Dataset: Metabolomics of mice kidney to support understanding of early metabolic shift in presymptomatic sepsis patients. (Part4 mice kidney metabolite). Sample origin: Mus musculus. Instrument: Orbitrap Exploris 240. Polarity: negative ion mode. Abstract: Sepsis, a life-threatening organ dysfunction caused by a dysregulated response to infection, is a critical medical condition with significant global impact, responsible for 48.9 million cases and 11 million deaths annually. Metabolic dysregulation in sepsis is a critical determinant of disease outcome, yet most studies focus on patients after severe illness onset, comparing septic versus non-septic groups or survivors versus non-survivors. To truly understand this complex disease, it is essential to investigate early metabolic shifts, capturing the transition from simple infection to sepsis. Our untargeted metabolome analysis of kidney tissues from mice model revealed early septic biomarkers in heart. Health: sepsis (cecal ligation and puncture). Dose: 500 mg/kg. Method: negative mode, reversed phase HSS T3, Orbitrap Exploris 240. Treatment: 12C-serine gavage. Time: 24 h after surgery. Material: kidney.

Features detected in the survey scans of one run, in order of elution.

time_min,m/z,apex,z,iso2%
4.33,243.881,9.5e4,-,-
4.34,157.014,4.6e5,1,-
4.34,226.021,2.2e5,-,-
4.35,219.845,1.5e5,-,-
4.35,229.874,1.5e5,-,-
4.36,207.837,3.2e5,-,-
4.36,205.840,2.8e5,-,-
4.36,197.902,2.3e5,-,-
4.36,163.847,1.2e5,-,-
4.36,161.850,1.2e5,-,-
4.36,221.842,1.0e5,-,-
4.36,197.808,9.6e4,-,-
4.36,219.863,9.6e4,-,-
4.36,303.913,9.4e4,-,-
4.36,238.875,9.3e4,-,-
4.36,209.834,9.0e4,-,-
4.36,129.867,8.9e4,-,-
4.36,199.899,8.8e4,-,-
4.36,187.874,8.5e4,-,-
4.36,293.885,8.1e4,-,-
4.36,195.811,8.1e4,-,-
4.36,255.822,7.9e4,-,-
4.36,257.819,7.5e4,-,-
4.36,352.101,6.6e4,-,-
4.36,153.913,6.6e4,-,-
4.37,192.981,8.1e4,-,-
4.37,511.793,7.8e4,-,-
4.39,100.934,3.4e5,-,-
4.39,306.955,2.0e5,-,-
4.39,270.979,1.7e5,-,-
4.39,137.036,1.3e5,-,-
4.39,144.923,1.0e5,-,-
4.40,341.984,1.5e5,-,-
4.40,362.042,1.2e5,-,-
4.40,352.013,1.0e5,-,-
4.40,343.981,9.3e4,-,-
4.40,200.056,8.5e4,-,-
4.40,116.035,7.1e4,-,-
4.40,332.060,6.9e4,-,-
4.41,267.099,3.5e5,-,-
4.41,187.109,3.1e5,-,-
4.41,232.931,2.2e5,1,-
4.41,116.929,2.0e5,-,-
4.41,244.130,1.6e5,-,-
4.41,188.941,1.6e5,1,-
4.41,191.020,1.3e5,-,-
4.41,331.112,1.3e5,-,-
4.41,343.995,1.1e5,1,-
4.41,229.937,9.7e4,-,-
4.41,157.931,9.3e4,-,-
4.41,185.947,9.1e4,-,-
4.41,487.082,8.4e4,-,-
4.41,175.942,7.4e4,-,-
4.41,262.989,7.0e4,-,-
4.41,143.952,6.8e4,-,-
4.41,300.042,6.8e4,-,-
4.42,325.997,3.9e5,1,10
4.42,461.065,3.2e5,1,-
4.42,506.063,3.0e5,1,-
4.42,483.928,2.6e5,1,-
4.42,460.057,2.5e5,-,-
4.42,305.939,1.4e5,-,-
4.42,451.036,1.4e5,-,-
4.42,367.000,1.4e5,-,-
4.42,315.968,1.3e5,-,-
4.42,596.134,1.3e5,-,-
4.42,383.122,1.2e5,-,-
4.42,370.994,9.6e4,-,-
4.42,307.936,8.9e4,-,-
4.42,334.005,8.5e4,-,-
4.42,437.922,8.3e4,-,-
4.42,425.922,6.6e4,-,-
4.43,336.168,2.5e5,-,-
4.43,232.987,1.7e5,-,-
4.43,302.136,1.6e5,-,-
4.44,181.037,3.1e5,-,-
4.44,205.065,2.1e5,-,-
4.46,231.099,1.1e5,-,-
4.46,295.030,7.6e4,1,-
4.46,213.088,7.5e4,-,-
4.47,219.081,3.4e5,-,-
4.47,100.934,2.7e5,-,-
4.47,267.146,1.5e5,-,-
4.47,343.210,1.2e5,-,-
4.47,199.899,8.6e4,-,-
4.47,343.946,8.0e4,-,-
4.47,353.974,7.9e4,-,-
4.47,223.902,7.4e4,-,-
4.47,465.787,6.9e4,-,-
4.47,211.918,6.5e4,-,-
4.47,153.913,6.4e4,-,-
4.48,197.902,2.2e5,-,-
4.48,308.162,1.5e5,-,-
4.48,307.856,1.2e5,-,-
4.48,136.910,1.2e5,-,-
4.48,126.881,1.1e5,-,-
4.48,180.900,1.0e5,-,-
4.48,123.902,9.7e4,-,-
4.48,511.793,8.7e4,1,-
4.48,238.875,7.4e4,-,-
